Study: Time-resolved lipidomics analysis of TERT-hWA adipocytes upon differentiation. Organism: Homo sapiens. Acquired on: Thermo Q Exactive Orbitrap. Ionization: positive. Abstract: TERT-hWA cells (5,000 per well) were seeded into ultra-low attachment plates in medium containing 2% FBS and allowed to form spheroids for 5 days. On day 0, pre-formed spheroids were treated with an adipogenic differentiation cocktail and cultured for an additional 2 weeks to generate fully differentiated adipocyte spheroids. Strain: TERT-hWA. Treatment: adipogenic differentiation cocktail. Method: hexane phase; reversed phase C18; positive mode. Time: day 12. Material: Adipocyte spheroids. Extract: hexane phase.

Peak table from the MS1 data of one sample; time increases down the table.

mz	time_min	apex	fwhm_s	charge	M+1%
909.7532	17.47	1.3e5	14	-	-
429.3191	17.47	5.8e4	30	-	-
538.7998	17.47	5.1e4	22	-	-
920.7698	17.52	2.6e5	14	1	64
733.5753	17.52	2.0e5	16	1	50
900.7689	17.52	1.8e5	16	-	-
431.9178	17.52	8.6e4	482	-	-
300.8956	17.52	6.6e4	46	-	-
497.4245	17.52	5.1e4	27	-	-
994.3307	17.56	1.1e5	11	-	-
380.2797	17.56	8.3e4	146	-	-
384.2080	17.56	6.2e4	46	-	-
322.2226	17.56	5.1e4	22	-	-
410.8566	17.61	2.4e5	788	-	-
825.6383	17.61	2.0e5	19	1	54
301.9005	17.61	7.3e4	688	-	-
400.8279	17.61	6.2e4	38	-	-
335.2212	17.61	5.9e4	207	-	-
301.1620	17.61	5.4e4	35	-	-
887.6527	17.65	4.1e5	19	1	63
490.8699	17.65	1.4e5	724	-	-
425.2152	17.65	7.1e4	57	-	-
348.9904	17.65	7.0e4	38	-	-
588.5529	17.65	5.9e4	38	-	-
560.5217	17.65	5.4e4	30	-	-
515.8923	17.70	1.3e5	441	-	-
918.7564	17.70	1.2e5	35	1	60
923.7686	17.70	8.8e4	81	-	-
261.1102	17.70	7.3e4	46	-	-
869.8026	17.70	5.9e4	11	-	-
799.6228	17.74	2.2e5	19	1	49
864.6563	17.74	2.2e5	43	1	51
923.7130	17.74	7.8e4	16	-	-
363.9300	17.74	7.1e4	471	-	-
925.7821	17.74	7.0e4	35	-	-
415.2727	17.74	6.7e4	24	-	-
468.8157	17.74	5.8e4	24	-	-
284.9936	17.74	5.8e4	43	-	-
313.1620	17.74	5.3e4	40	-	-
391.1078	17.74	5.2e4	19	-	-
427.8471	17.74	5.0e4	27	-	-
569.4341	17.79	4.1e5	35	1	40
383.2044	17.79	3.0e5	436	-	-
255.0589	17.79	2.0e5	43	-	-
441.2981	17.79	1.7e5	54	-	-
342.8689	17.79	1.6e5	441	-	-
309.2038	17.79	1.2e5	245	-	-
437.8756	17.79	1.2e5	447	-	-
281.1732	17.79	8.8e4	501	-	-
481.2850	17.79	7.5e4	35	-	-
350.9875	17.79	7.5e4	32	-	-
686.4393	17.79	7.2e4	46	-	-
469.3296	17.79	6.7e4	41	-	-
567.3217	17.79	6.7e4	38	-	-
349.0605	17.79	6.5e4	19	-	-
694.8337	17.79	5.9e4	49	-	-
267.1579	17.79	5.9e4	46	-	-
408.9171	17.79	5.8e4	32	-	-
366.2641	17.79	5.8e4	46	-	-
270.9779	17.79	5.3e4	43	-	-
351.5782	17.79	4.8e4	13	-	-
422.8821	17.83	1.9e5	449	-	-
553.4602	17.83	1.8e5	32	1	37
773.6067	17.83	1.5e5	16	-	-
430.2442	17.83	8.4e4	35	-	-
299.1469	17.83	6.3e4	46	-	-
470.8127	17.83	6.2e4	27	-	-
921.7527	17.83	5.1e4	14	-	-
762.8201	17.83	5.1e4	27	-	-
332.9992	17.83	5.0e4	30	-	-
293.1734	17.83	4.9e4	30	-	-
253.2162	17.88	5.5e4	35	-	-
899.7660	17.92	3.0e5	19	-	-
922.7858	17.92	3.0e5	13	-	-
447.9045	17.92	1.8e5	441	-	-
835.6796	17.92	1.3e5	19	1	63
505.8635	17.92	1.2e5	702	-	-
922.8414	17.92	9.6e4	27	-	-
332.2063	17.92	5.9e4	70	-	-
613.1837	17.92	5.7e4	60	-	-
288.1805	17.92	4.9e4	24	-	-
731.6179	17.96	1.0e5	11	-	-
428.1992	17.96	8.9e4	328	-	-
340.9294	17.96	6.3e4	390	-	-
271.1524	17.96	6.3e4	455	-	-
272.2587	17.96	5.3e4	43	-	-
726.6594	18.01	3.0e5	11	1	58
872.7414	18.01	1.0e5	11	-	-
274.1711	18.01	7.9e4	325	-	-
252.9974	18.01	6.8e4	245	-	-
299.2580	18.01	6.5e4	30	-	-
934.8108	18.05	3.6e5	16	1	62
830.7224	18.05	3.2e5	48	1	58
823.5962	18.05	2.3e5	11	-	-
257.1360	18.05	1.3e5	366	-	-
750.5600	18.05	1.1e5	414	-	-
560.4231	18.05	1.0e5	146	-	-
351.2432	18.05	9.0e4	11	-	-
252.1808	18.05	6.2e4	438	-	-
959.6502	18.10	3.5e5	14	1	78
1027.6423	18.10	3.5e5	14	1	59
801.6961	18.10	3.4e5	14	-	-
922.7691	18.10	3.1e5	22	-	-
908.6515	18.10	2.4e5	16	1	57
1095.6330	18.10	2.2e5	11	-	-
868.7885	18.10	2.1e5	19	-	-
949.6260	18.10	1.6e5	19	1	87
1018.6151	18.10	1.1e5	22	-	-
924.7886	18.10	9.6e4	19	-	-
628.5001	18.10	7.2e4	325	-	-
311.2566	18.10	6.9e4	57	-	-
251.1637	18.10	6.5e4	35	-	-
331.2230	18.10	6.0e4	49	-	-
400.2980	18.10	5.8e4	19	-	-
818.8497	18.15	3.2e5	16	-	-
920.8231	18.15	2.2e5	30	1	59
269.2476	18.15	1.3e5	390	-	-
575.5038	18.15	1.1e5	11	-	-
644.4949	18.15	8.4e4	484	-	-
884.6849	18.19	1.2e5	11	-	-
314.1961	18.19	1.1e5	441	-	-
433.3316	18.19	1.0e5	336	-	-
409.3720	18.19	9.2e4	108	-	-
563.3692	18.19	7.2e4	59	-	-
908.7903	18.24	2.2e5	16	1	68
306.2427	18.24	9.1e4	318	-	-
355.2883	18.24	8.1e4	35	-	-
318.1910	18.24	7.9e4	417	-	-
265.1800	18.24	7.1e4	67	-	-
283.2266	18.24	6.6e4	49	-	-
933.6363	18.28	3.9e5	19	1	54
1001.6255	18.28	3.2e5	19	1	58
856.7376	18.28	2.9e5	32	1	69
1069.6100	18.28	2.0e5	16	-	-
923.6092	18.28	1.3e5	13	-	-
797.7369	18.28	1.1e5	24	-	-
368.4251	18.28	9.4e4	92	-	-
1137.6007	18.28	8.8e4	11	-	-
326.2539	18.28	7.7e4	474	-	-
792.5883	18.33	3.6e5	13	-	-
775.6836	18.33	3.6e5	16	1	47
766.7652	18.33	2.7e5	16	1	52
766.7504	18.33	2.1e5	11	-	-
495.4407	18.33	1.7e5	13	-	-
991.5967	18.33	1.6e5	13	-	-
863.7514	18.33	9.4e4	22	-	-
554.1764	18.33	8.3e4	269	-	-
283.1903	18.33	6.8e4	30	-	-
836.7681	18.37	3.6e5	19	1	44
493.4250	18.37	2.0e5	22	-	-
844.6538	18.37	1.8e5	19	-	-
918.6856	18.37	1.2e5	16	-	-
665.4601	18.37	1.1e5	59	-	-
363.2522	18.37	8.4e4	51	-	-
1059.5833	18.37	8.3e4	13	-	-
931.7580	18.37	8.0e4	13	-	-
422.2896	18.37	7.4e4	30	-	-
290.2843	18.37	7.4e4	205	-	-
263.0815	18.37	7.1e4	62	-	-
915.8189	18.37	6.6e4	22	-	-
381.3408	18.37	5.5e4	38	-	-
448.3502	18.37	5.5e4	38	-	-
356.3885	18.37	5.3e4	32	-	-
702.8639	18.41	2.1e5	503	-	-
890.6699	18.41	1.7e5	19	-	-
462.1467	18.41	8.4e4	146	-	-
582.5094	18.41	8.2e4	35	-	-
272.2582	18.41	7.5e4	13	-	-
928.8316	18.46	1.9e5	32	1	67
319.2244	18.46	1.1e5	250	-	-
363.1718	18.46	1.1e5	465	-	-
411.1723	18.46	8.4e4	358	-	-
882.7521	18.50	2.2e5	32	1	64
310.2226	18.50	1.2e5	506	-	-
761.6056	18.50	1.0e5	13	-	-
313.2353	18.50	6.7e4	140	-	-
941.6996	18.55	1.9e5	14	-	-
251.0003	18.55	1.1e5	320	-	-
257.1358	18.55	9.1e4	43	-	-
943.7003	18.55	7.5e4	14	-	-
762.8195	18.55	7.0e4	30	-	-
684.8031	18.55	6.8e4	35	-	-
271.2266	18.55	6.8e4	27	-	-
810.7476	18.55	6.2e4	11	-	-
379.9163	18.59	1.8e5	46	-	-
478.3893	18.59	1.8e5	51	-	-
769.6333	18.59	1.1e5	35	-	-
363.9296	18.59	8.4e4	43	-	-
344.1045	18.59	7.4e4	38	-	-
887.7114	18.59	7.4e4	22	-	-
465.3770	18.59	5.5e4	40	-	-
770.8515	18.64	1.3e5	465	-	-
558.8567	18.64	1.0e5	51	-	-
422.3264	18.64	8.0e4	30	-	-
252.1806	18.64	6.7e4	49	-	-
378.9003	18.64	6.4e4	35	-	-
982.7281	18.69	2.6e5	16	-	-
754.6921	18.69	2.0e5	22	-	-
908.7685	18.69	1.4e5	27	1	72
414.3129	18.69	1.3e5	54	-	-
978.8473	18.69	1.2e5	11	-	-
493.4085	18.69	1.0e5	54	-	-
577.5389	18.69	8.8e4	35	-	-
286.9070	18.69	8.2e4	40	-	-
901.8027	18.69	6.8e4	38	-	-
284.9931	18.69	6.7e4	27	-	-
320.3157	18.69	5.9e4	46	-	-
646.4591	18.69	5.2e4	22	-	-
386.1518	18.73	9.8e4	802	-	-
626.8453	18.73	9.5e4	43	-	-
301.1619	18.73	5.2e4	16	-	-
420.3194	18.77	1.2e5	336	-	-
344.8655	18.77	1.1e5	49	-	-
828.8110	18.77	9.8e4	46	-	-
374.0628	18.77	9.6e4	41	-	-
384.2076	18.77	6.0e4	27	-	-
470.2459	18.77	5.9e4	30	-	-
770.6342	18.77	5.8e4	16	-	-
269.1359	18.77	5.7e4	14	-	-
271.1151	18.77	5.2e4	24	-	-
288.1804	18.77	4.9e4	19	-	-
284.9100	18.82	2.2e5	46	-	-
692.8343	18.82	1.9e5	57	-	-
505.8632	18.82	1.1e5	43	-	-
253.1798	18.82	1.1e5	393	-	-
265.2164	18.82	1.0e5	374	-	-
372.0658	18.82	1.0e5	33	-	-
416.3735	18.82	9.1e4	48	-	-
559.5177	18.82	8.8e4	27	-	-
317.1148	18.82	8.5e4	32	-	-
972.8010	18.82	8.2e4	14	-	-
406.2799	18.82	7.9e4	46	-	-
256.8504	18.82	7.7e4	30	-	-
425.2148	18.82	7.3e4	40	-	-
372.1358	18.82	6.9e4	22	-	-
450.3580	18.82	5.6e4	24	-	-
251.1638	18.82	5.5e4	11	-	-
566.8886	18.87	4.2e5	57	-	-
1077.6954	18.87	3.1e5	14	1	74
1100.7703	18.87	2.2e5	14	1	87
946.7844	18.87	1.9e5	22	1	56
330.0087	18.87	1.3e5	428	-	-
515.8919	18.87	1.2e5	38	-	-
369.8876	18.87	1.2e5	38	-	-
256.2636	18.87	9.9e4	535	-	-
548.8285	18.87	9.7e4	38	-	-
750.7940	18.87	9.1e4	43	-	-
685.4349	18.87	9.1e4	41	-	-
974.8131	18.87	8.7e4	43	-	-
951.7403	18.87	8.6e4	16	-	-
573.8497	18.87	8.4e4	35	-	-
616.8164	18.87	7.8e4	27	-	-
340.9287	18.87	7.4e4	43	-	-
370.1288	18.87	6.9e4	291	-	-
552.1970	18.87	6.9e4	35	-	-
504.3610	18.87	6.8e4	35	-	-
261.1100	18.87	6.8e4	38	-	-
251.1276	18.87	5.5e4	32	-	-
488.8726	18.91	4.2e5	43	-	-
324.2168	18.91	4.0e5	41	1	19
335.1251	18.91	3.6e5	35	1	21
943.7152	18.91	3.4e5	14	1	67
556.8600	18.91	3.1e5	43	-	-
863.7103	18.91	3.1e5	19	1	62
731.5985	18.91	2.7e5	13	1	53
634.8767	18.91	2.7e5	546	-	-
576.5352	18.91	2.2e5	35	-	-
569.4334	18.91	2.2e5	22	1	33
950.8155	18.91	2.1e5	14	1	58
429.2402	18.91	2.1e5	30	-	-
354.8942	18.91	2.0e5	46	-	-
410.8562	18.91	2.0e5	40	-	-
478.8440	18.91	1.8e5	35	-	-
422.8817	18.91	1.8e5	40	-	-
342.8685	18.91	1.6e5	46	-	-
311.9289	18.91	1.4e5	54	-	-
255.0586	18.91	1.4e5	30	-	-
760.8229	18.91	1.4e5	46	-	-
801.6389	18.91	1.4e5	22	-	-
490.8695	18.91	1.4e5	43	-	-
441.2977	18.91	1.3e5	33	-	-
309.2035	18.91	1.2e5	35	-	-
437.8751	18.91	1.2e5	35	-	-
393.2977	18.91	1.0e5	30	-	-
553.4595	18.91	9.8e4	22	-	-
351.0992	18.91	9.7e4	30	-	-
332.2792	18.91	7.9e4	48	-	-
380.2794	18.91	7.7e4	40	-	-
587.5491	18.91	7.6e4	27	-	-
414.1831	18.91	7.3e4	35	-	-
628.4999	18.91	6.9e4	40	-	-
651.8662	18.91	6.7e4	48	-	-
694.8332	18.91	6.7e4	33	-	-
267.1582	18.91	6.1e4	51	-	-
446.8878	18.91	6.1e4	35	-	-
377.3262	18.91	5.5e4	32	-	-
499.9051	18.91	5.4e4	35	-	-
492.4048	18.96	3.0e5	59	-	-
624.8471	18.96	2.5e5	49	-	-
480.8406	18.96	1.1e5	38	-	-
274.8813	18.96	8.9e4	35	-	-
359.2047	18.96	8.1e4	46	-	-
483.4092	19.00	1.5e5	379	-	-
428.1988	19.00	8.2e4	48	-	-
479.3929	19.00	7.5e4	43	-	-
638.6555	19.00	7.0e4	38	-	-
980.8597	19.04	2.0e5	13	-	-
1128.8040	19.04	2.0e5	16	1	78
912.7977	19.04	1.1e5	11	-	-
755.6956	19.04	1.1e5	35	-	-
261.1310	19.04	9.7e4	234	-	-
263.0814	19.04	7.6e4	30	-	-
256.1756	19.04	7.3e4	484	-	-
272.2583	19.04	5.7e4	27	-	-
1055.6710	19.09	3.6e5	13	1	69
324.2747	19.09	1.8e5	1012	-	-
887.7789	19.09	1.5e5	11	-	-
954.8420	19.09	1.4e5	19	-	-
356.2792	19.09	1.1e5	379	-	-
429.3186	19.09	5.3e4	38	-	-
987.6801	19.13	4.0e5	13	1	52
950.7993	19.13	3.8e5	11	1	60
829.7254	19.13	3.4e5	13	1	60
962.8379	19.13	2.6e5	13	1	71
936.6899	19.13	1.9e5	13	-	-
453.3257	19.13	1.7e5	895	-	-
583.3773	19.13	1.0e5	78	-	-
253.2160	19.13	8.5e4	51	-	-
295.2115	19.13	7.6e4	24	-	-
422.2897	19.13	7.5e4	30	-	-
388.2540	19.13	7.0e4	32	-	-
295.2267	19.13	6.9e4	366	-	-
846.6217	19.18	3.5e5	13	-	-
949.7997	19.18	3.1e5	13	-	-
910.7854	19.18	2.0e5	16	-	-
344.2279	19.18	1.4e5	929	-	-
351.2427	19.18	8.3e4	46	-	-
265.1798	19.18	7.4e4	27	-	-
268.2117	19.22	2.1e5	94	-	-
252.1885	19.22	1.4e5	57	-	-
453.3978	19.22	1.2e5	8	-	-
293.1967	19.27	1.7e5	856	-	-
1097.6479	19.27	1.6e5	22	-	-
925.7896	19.31	3.5e5	16	-	-
936.8177	19.31	3.2e5	22	-	-
937.8216	19.31	3.2e5	19	-	-
311.2574	19.31	1.4e5	40	-	-
571.4606	19.31	1.3e5	142	-	-
469.3930	19.31	1.2e5	30	-	-
868.7407	19.31	1.1e5	43	-	-
308.2797	19.36	2.7e5	1152	-	-
309.2274	19.36	1.7e5	1002	-	-
257.1901	19.36	1.2e5	229	-	-
577.5193	19.40	2.0e5	13	-	-
281.2471	19.40	1.4e5	78	-	-
399.2498	19.40	1.2e5	147	-	-
391.2971	19.40	1.0e5	19	-	-
513.4190	19.40	9.9e4	105	-	-
361.2223	19.45	3.5e5	886	-	-
585.5271	19.45	1.1e5	30	-	-
378.2490	19.49	3.3e5	818	-	-
920.7020	19.49	2.8e5	16	-	-
700.6299	19.49	2.0e5	16	-	-
857.6372	19.54	3.1e5	14	1	49
573.4875	19.54	1.6e5	16	-	-
290.2840	19.54	1.4e5	56	-	-
495.4403	19.54	1.4e5	11	-	-
265.1797	19.54	1.0e5	54	-	-
385.7758	19.54	7.8e4	27	-	-
261.2422	19.54	6.8e4	59	-	-
582.5104	19.58	2.8e5	48	-	-
910.7843	19.58	2.4e5	13	1	79
852.7970	19.58	2.2e5	16	-	-
356.2789	19.58	9.3e4	48	-	-
305.2522	19.58	9.2e4	45	-	-
613.1820	19.58	7.7e4	40	-	-
377.3259	19.63	8.8e4	45	-	-
261.1307	19.63	8.0e4	45	-	-
628.4981	19.63	7.1e4	35	-	-
846.8215	19.67	2.8e5	16	-	-
881.6979	19.67	2.2e5	21	1	41
789.6351	19.67	2.2e5	16	1	51
283.2262	19.67	9.7e4	16	-	-
462.1469	19.67	9.1e4	13	-	-
281.1651	19.67	8.6e4	45	-	-
366.2638	19.67	7.2e4	35	-	-
956.8641	19.72	1.2e5	40	1	80
556.4943	19.72	1.1e5	45	-	-
644.4958	19.72	8.6e4	48	-	-
344.1042	19.72	8.6e4	40	-	-
332.2792	19.72	8.4e4	40	-	-
411.1723	19.72	7.4e4	56	-	-
274.1709	19.72	6.7e4	46	-	-
943.7161	19.76	2.1e5	13	1	74
354.8942	19.81	1.7e5	40	-	-
414.3128	19.81	1.4e5	45	-	-
778.7317	19.81	1.3e5	19	-	-
807.7279	19.81	9.2e4	32	-	-
548.8281	19.81	8.9e4	24	-	-
552.1967	19.81	7.8e4	61	-	-
